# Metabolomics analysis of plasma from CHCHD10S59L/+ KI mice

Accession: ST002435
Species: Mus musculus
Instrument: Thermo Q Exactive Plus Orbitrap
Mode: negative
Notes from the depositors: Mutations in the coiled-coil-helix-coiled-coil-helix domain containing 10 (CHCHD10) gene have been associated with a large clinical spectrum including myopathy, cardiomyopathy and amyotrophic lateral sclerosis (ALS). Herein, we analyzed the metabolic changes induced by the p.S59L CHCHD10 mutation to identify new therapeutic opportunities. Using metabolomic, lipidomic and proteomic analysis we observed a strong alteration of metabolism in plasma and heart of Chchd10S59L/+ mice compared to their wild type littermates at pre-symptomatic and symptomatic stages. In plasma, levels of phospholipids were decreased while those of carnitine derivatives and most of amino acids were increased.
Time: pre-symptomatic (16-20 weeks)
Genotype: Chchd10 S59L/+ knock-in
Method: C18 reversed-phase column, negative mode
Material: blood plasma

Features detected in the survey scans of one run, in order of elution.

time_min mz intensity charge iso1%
1.61 288.877 3.3e5 - -
1.61 321.967 1.7e5 - -
1.61 292.872 1.4e5 - -
1.61 307.853 1.8e5 - -
1.61 234.820 1.5e5 - -
1.61 130.050 1.4e5 - -
1.62 91.027 2.0e5 - -
1.62 247.057 2.8e5 - -
1.62 352.015 1.9e5 - -
1.63 315.953 2.8e5 - -
1.63 285.023 1.4e5 - -
1.64 220.003 2.8e5 - -
1.64 210.019 1.8e5 - -
1.64 227.937 1.8e5 - -
1.64 625.969 1.7e5 - -
1.64 237.916 1.6e5 - -
1.64 68.994 7.5e5 - -
1.64 227.960 6.7e5 - -
1.64 331.072 5.4e5 - -
1.64 285.963 3.3e5 - -
1.64 252.943 2.4e5 - -
1.65 214.950 4.5e5 - -
1.65 484.004 3.7e5 - -
1.65 404.017 2.8e5 - -
1.65 218.943 2.4e5 - -
1.65 337.003 2.1e5 - -
1.65 272.994 1.8e5 - -
1.65 194.927 1.5e5 - -
1.65 367.011 9.1e5 - -
1.65 217.944 8.2e5 1 16
1.65 412.061 3.1e5 - -
1.65 432.121 2.9e5 1 23
1.65 290.966 2.6e5 - -
1.65 199.941 2.4e5 - -
1.65 304.034 2.2e5 - -
1.65 499.978 2.1e5 - -
1.65 358.011 1.7e5 - -
1.65 198.934 1.7e5 - -
1.66 273.002 7.0e5 1 16
1.66 318.999 1.5e5 - -
